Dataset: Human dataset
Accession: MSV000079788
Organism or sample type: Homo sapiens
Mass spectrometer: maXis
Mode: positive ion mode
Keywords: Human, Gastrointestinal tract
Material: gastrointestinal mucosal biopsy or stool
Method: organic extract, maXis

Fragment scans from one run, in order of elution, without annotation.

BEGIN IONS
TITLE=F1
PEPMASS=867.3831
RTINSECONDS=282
157.068 48
159.084 52
180.115 55
210.087 50
233.109 48
243.111 52
244.129 47
244.252 47
245.068 46
261.944 77
328.196 46
338.862 56
383.064 48
393.672 49
419.970 50
435.181 62
437.191 999
437.881 59
438.197 185
451.263 47
453.186 286
454.184 175
475.999 49
491.660 48
497.043 48
521.099 48
539.066 51
554.450 48
555.237 50
602.053 50
622.122 47
646.122 53
714.130 49
725.302 48
793.409 51
831.378 50
END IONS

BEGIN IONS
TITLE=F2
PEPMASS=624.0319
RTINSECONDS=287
477.987 46
540.004 123
558.014 40
622.028 999
END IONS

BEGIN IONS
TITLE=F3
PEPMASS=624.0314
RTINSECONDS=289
477.987 44
540.004 110
622.028 999
END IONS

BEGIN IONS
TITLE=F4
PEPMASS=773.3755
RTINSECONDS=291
175.014 104
231.076 66
275.067 59
331.129 999
332.132 179
387.191 744
388.194 136
END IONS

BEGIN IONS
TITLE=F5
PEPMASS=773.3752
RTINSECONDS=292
111.078 101
133.065 164
157.080 104
175.012 228
240.120 109
275.064 213
283.072 115
290.074 109
329.043 154
331.129 999
332.136 480
333.863 101
358.199 99
359.234 140
387.190 899
388.194 292
389.202 188
406.167 104
407.172 109
409.171 231
416.209 140
427.178 104
431.061 114
437.191 489
438.198 149
439.190 99
453.177 180
456.654 127
457.143 114
477.145 112
499.191 101
547.633 106
567.174 106
568.102 104
655.351 114
659.893 122
END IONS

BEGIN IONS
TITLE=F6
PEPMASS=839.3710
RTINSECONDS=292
104.107 72
119.083 73
125.008 67
147.058 74
182.129 75
195.095 82
259.021 72
308.105 79
309.171 65
361.017 82
363.131 78
376.140 70
389.271 65
396.006 85
408.059 70
408.975 91
409.178 73
413.134 66
421.254 71
423.172 73
425.200 65
437.190 422
445.479 71
453.186 999
454.189 331
455.436 67
475.089 72
508.211 66
508.507 72
550.586 85
614.219 72
622.031 89
650.206 100
653.454 67
663.559 72
804.455 90
END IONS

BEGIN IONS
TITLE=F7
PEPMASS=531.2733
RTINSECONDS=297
119.085 999
120.088 97
133.064 158
135.080 80
263.126 104
END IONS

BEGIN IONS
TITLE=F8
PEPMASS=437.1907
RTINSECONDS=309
95.043 120
95.084 132
109.104 111
127.108 113
131.039 137
140.071 113
146.108 128
151.067 119
157.010 115
162.125 126
167.973 139
173.076 120
178.994 126
185.071 146
199.063 113
201.019 117
205.001 150
206.025 145
211.026 111
215.054 115
239.084 143
250.931 113
253.089 130
264.159 113
267.000 120
303.130 122
305.846 132
319.197 119
331.199 135
337.122 143
355.202 113
391.151 387
396.109 120
402.217 113
419.253 117
437.192 999
END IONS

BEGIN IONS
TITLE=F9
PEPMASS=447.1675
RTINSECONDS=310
115.057 74
127.085 69
133.070 103
149.103 73
155.034 69
161.035 192
163.149 75
179.044 68
184.076 77
201.160 75
216.968 75
221.087 71
227.056 74
230.045 78
238.881 73
240.056 69
242.121 71
244.135 103
245.058 84
248.199 83
259.013 210
265.174 88
277.154 70
285.149 68
294.992 69
295.106 79
331.215 105
334.205 75
335.043 228
335.223 83
336.058 69
343.187 73
351.175 88
391.102 999
392.108 105
447.167 136
END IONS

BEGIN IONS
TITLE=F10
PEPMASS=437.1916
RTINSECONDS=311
104.105 75
105.071 83
119.088 77
125.010 80
129.058 84
129.970 82
135.086 80
145.100 129
169.087 82
169.098 78
177.013 82
179.974 77
182.151 80
184.070 128
211.062 85
228.045 75
229.071 86
237.081 90
237.157 78
251.126 79
260.101 79
273.128 78
278.980 73
292.024 86
300.992 94
304.988 94
319.195 79
351.173 110
355.089 77
355.126 110
373.137 129
377.263 89
391.146 130
395.042 83
409.160 88
437.189 999
END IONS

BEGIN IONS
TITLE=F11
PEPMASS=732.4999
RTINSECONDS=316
184.070 118
270.277 41
282.274 216
283.277 41
300.285 258
301.289 48
318.299 999
319.301 206
320.307 83
437.189 149
438.194 72
END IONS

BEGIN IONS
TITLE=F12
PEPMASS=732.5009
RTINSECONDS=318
104.107 85
104.124 59
131.117 66
136.079 65
147.114 69
184.071 449
184.976 60
187.104 70
197.188 65
255.130 63
277.134 60
282.276 205
288.107 64
300.290 112
309.063 62
311.107 65
318.298 999
318.350 76
319.304 204
320.251 65
329.159 59
347.060 69
349.244 59
361.282 64
394.178 59
424.196 71
437.189 143
439.213 66
451.177 63
471.206 60
479.245 61
499.977 62
513.783 62
521.653 61
541.802 65
545.222 59
END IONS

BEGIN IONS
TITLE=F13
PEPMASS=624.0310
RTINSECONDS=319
477.987 50
540.004 126
558.013 40
622.029 999
END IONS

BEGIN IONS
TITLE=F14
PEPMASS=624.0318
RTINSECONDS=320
477.987 46
540.004 118
622.028 999
END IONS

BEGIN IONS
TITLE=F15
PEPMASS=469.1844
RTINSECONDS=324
68.999 66
123.119 65
125.001 119
125.068 72
145.105 66
153.127 67
159.002 73
166.069 72
170.030 71
171.055 67
177.047 85
177.990 66
184.072 67
187.140 83
195.095 73
200.031 80
206.981 95
229.112 80
282.266 64
287.160 80
289.117 66
302.801 89
314.214 77
321.126 64
328.993 66
354.820 67
362.984 80
371.145 71
381.176 68
391.148 74
396.909 73
398.312 72
421.229 77
423.198 73
450.284 64
469.186 999
END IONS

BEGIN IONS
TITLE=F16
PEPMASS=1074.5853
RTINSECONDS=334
184.071 270
203.175 44
216.059 69
361.271 999
362.275 242
385.271 69
502.292 189
545.342 41
END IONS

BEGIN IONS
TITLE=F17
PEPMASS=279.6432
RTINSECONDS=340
91.053 75
104.105 606
105.071 88
109.099 64
112.989 349
118.918 472
124.998 184
130.998 79
135.115 61
135.921 106
136.929 522
140.919 64
148.031 91
152.158 63
154.939 181
162.945 593
163.012 77
163.950 124
166.059 120
169.917 95
172.948 116
180.955 382
181.021 70
181.960 63
184.070 999
185.074 132
192.955 251
193.959 67
198.965 200
210.965 181
216.976 80
226.011 109
228.974 105
240.097 100
258.035 93
264.263 138
END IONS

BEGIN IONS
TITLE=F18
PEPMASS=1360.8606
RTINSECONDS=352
313.273 252
314.275 48
436.281 149
437.283 44
454.292 999
455.294 261
END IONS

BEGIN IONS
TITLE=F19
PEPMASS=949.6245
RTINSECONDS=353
104.107 103
184.073 214
478.328 50
496.340 999
497.342 296
498.344 50
END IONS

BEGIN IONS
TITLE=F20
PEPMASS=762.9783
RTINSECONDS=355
104.107 999
105.110 83
184.072 363
240.098 56
313.270 110
314.273 51
359.180 48
459.247 278
460.254 84
478.327 174
479.327 46
485.772 135
486.276 63
496.336 111
515.312 357
515.814 301
516.313 82
518.321 204
519.322 43
534.284 43
762.977 115
END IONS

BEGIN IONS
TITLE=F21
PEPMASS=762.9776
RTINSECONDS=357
104.106 999
105.110 92
146.981 49
184.073 985
185.075 43
240.101 59
313.273 103
459.247 554
460.250 59
475.220 56
478.327 148
479.328 43
485.777 91
486.278 72
486.781 41
496.340 211
497.340 57
510.349 54
515.310 190
515.812 144
516.316 51
518.319 365
519.321 88
762.977 77
END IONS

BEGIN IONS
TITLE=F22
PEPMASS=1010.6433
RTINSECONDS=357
104.106 521
184.074 67
459.246 375
460.249 62
496.339 164
497.341 65
518.319 999
519.325 168
END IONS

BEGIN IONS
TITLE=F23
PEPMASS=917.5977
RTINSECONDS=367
155.009 55
216.062 48
266.283 133
284.293 97
308.293 68
339.289 999
340.291 222
419.254 80
420.285 77
438.297 631
439.299 146
462.297 279
463.299 60
480.308 973
481.311 207
482.313 46
END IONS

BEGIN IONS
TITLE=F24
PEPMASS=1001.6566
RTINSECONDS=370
104.107 128
184.073 205
480.344 320
481.347 85
504.343 45
522.354 999
523.357 261
END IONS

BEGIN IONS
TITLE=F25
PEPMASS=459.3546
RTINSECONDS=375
91.051 44
95.088 50
96.995 54
123.040 45
123.080 56
134.070 45
135.112 43
140.066 123
142.937 44
155.012 49
170.994 44
172.859 44
173.131 41
178.083 44
181.117 41
182.108 41
184.071 98
232.073 56
243.115 44
270.153 48
280.929 41
299.171 46
300.299 41
321.049 45
327.218 43
343.194 47
361.205 48
379.301 44
397.112 49
399.190 44
399.234 53
405.186 41
424.189 47
452.307 41
457.301 40
459.353 999
END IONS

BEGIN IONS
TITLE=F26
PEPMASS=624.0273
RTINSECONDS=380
477.984 42
540.000 101
622.024 999
END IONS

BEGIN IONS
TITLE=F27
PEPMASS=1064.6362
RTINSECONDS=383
292.298 167
293.302 47
310.308 121
446.301 153
464.311 999
465.314 312
466.318 65
END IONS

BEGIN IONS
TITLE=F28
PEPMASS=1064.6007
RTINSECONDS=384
173.015 55
292.289 135
293.293 53
310.298 88
446.286 96
464.295 999
465.299 230
466.302 57
END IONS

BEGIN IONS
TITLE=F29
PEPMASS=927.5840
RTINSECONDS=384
173.013 43
292.288 201
293.291 66
310.298 140
311.302 44
390.260 47
446.286 196
464.295 999
465.298 239
466.307 49
END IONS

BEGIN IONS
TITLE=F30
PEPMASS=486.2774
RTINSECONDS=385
96.894 58
104.104 48
109.097 46
120.962 91
131.083 49
136.927 116
145.994 65
155.004 53
175.010 52
176.984 438
178.989 77
181.130 46
184.068 65
188.135 47
192.949 109
194.992 71
200.064 47
210.986 53
250.171 46
280.151 44
280.287 51
292.283 61
325.207 53
363.273 91
382.064 45
397.175 44
425.224 89
428.212 49
429.227 46
441.193 48
443.236 999
444.239 359
447.132 51
459.202 86
465.748 49
486.276 106
END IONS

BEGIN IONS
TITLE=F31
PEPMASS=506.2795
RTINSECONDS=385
95.075 65
104.098 482
107.074 68
109.091 74
121.090 78
123.107 43
124.988 364
135.103 42
137.122 75
147.104 72
154.997 50
166.047 97
173.003 55
181.010 125
184.056 999
185.058 42
198.035 71
216.044 53
240.078 162
291.242 113
334.277 270
335.284 63
339.254 76
365.272 861
366.276 185
367.270 79
492.301 64
END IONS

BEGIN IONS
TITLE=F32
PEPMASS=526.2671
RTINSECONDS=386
104.099 47
109.092 63
111.108 53
184.056 202
185.060 56
267.242 42
285.253 116
339.260 56
341.274 999
342.278 219
354.268 107
485.215 48
END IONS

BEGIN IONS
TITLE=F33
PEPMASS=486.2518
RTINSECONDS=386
109.089 92
136.917 146
144.020 97
145.983 85
163.003 114
173.119 105
176.977 314
177.983 113
184.056 349
185.997 86
196.060 86
205.104 113
220.926 97
231.064 92
240.070 89
265.136 88
280.275 86
281.959 86
293.268 96
296.192 92
306.913 111
309.104 100
311.161 109
322.840 86
347.112 86
349.243 88
357.840 134
425.202 128
428.184 86
433.113 86
443.212 999
444.210 97
445.226 125
459.183 88
473.162 88
486.250 128
END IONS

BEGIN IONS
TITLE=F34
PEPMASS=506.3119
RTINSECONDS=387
104.097 524
109.091 43
124.987 416
166.047 193
181.009 267
182.013 73
184.055 999
185.060 58
240.076 293
365.271 92
367.246 167
368.252 41
506.312 704
END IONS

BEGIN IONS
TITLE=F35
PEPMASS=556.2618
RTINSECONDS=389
93.068 52
95.084 63
105.061 73
107.077 57
117.063 147
119.077 83
121.091 58
131.075 116
133.091 71
136.919 78
137.120 70
145.091 92
147.107 54
157.037 83
157.090 81
159.108 58
160.033 57
161.085 62
163.137 70
167.109 52
171.100 79
184.061 197
185.935 60
191.092 51
285.942 178
295.212 62
317.183 53
341.282 54
356.264 57
389.271 106
415.253 999
416.256 191
417.256 54
477.189 215
478.204 57
548.332 71
END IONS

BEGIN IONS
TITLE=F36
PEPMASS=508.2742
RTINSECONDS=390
104.101 248
124.993 95
184.062 400
240.084 47
265.237 50
308.275 75
367.262 999
368.266 226
506.333 55
END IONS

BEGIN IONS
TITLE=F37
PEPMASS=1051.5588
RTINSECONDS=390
106.044 77
155.001 75
260.037 62
341.285 999
342.287 207
354.278 81
421.247 315
422.249 77
508.274 229
509.277 65
526.283 663
527.286 148
END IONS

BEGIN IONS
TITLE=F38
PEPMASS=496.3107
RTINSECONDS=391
104.101 375
124.992 150
166.054 68
181.015 100
184.062 999
185.064 59
240.085 68
258.096 45
353.285 119
478.297 80
494.331 148
496.314 143
END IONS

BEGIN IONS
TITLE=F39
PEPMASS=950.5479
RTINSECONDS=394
106.047 64
155.005 103
173.016 53
260.045 81
341.295 999
342.299 235
354.290 108
421.259 302
422.264 75
508.289 172
509.292 46
526.300 260
527.305 77
END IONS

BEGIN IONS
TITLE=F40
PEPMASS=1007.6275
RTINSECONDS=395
341.303 999
342.306 217
343.308 46
482.322 131
483.324 42
END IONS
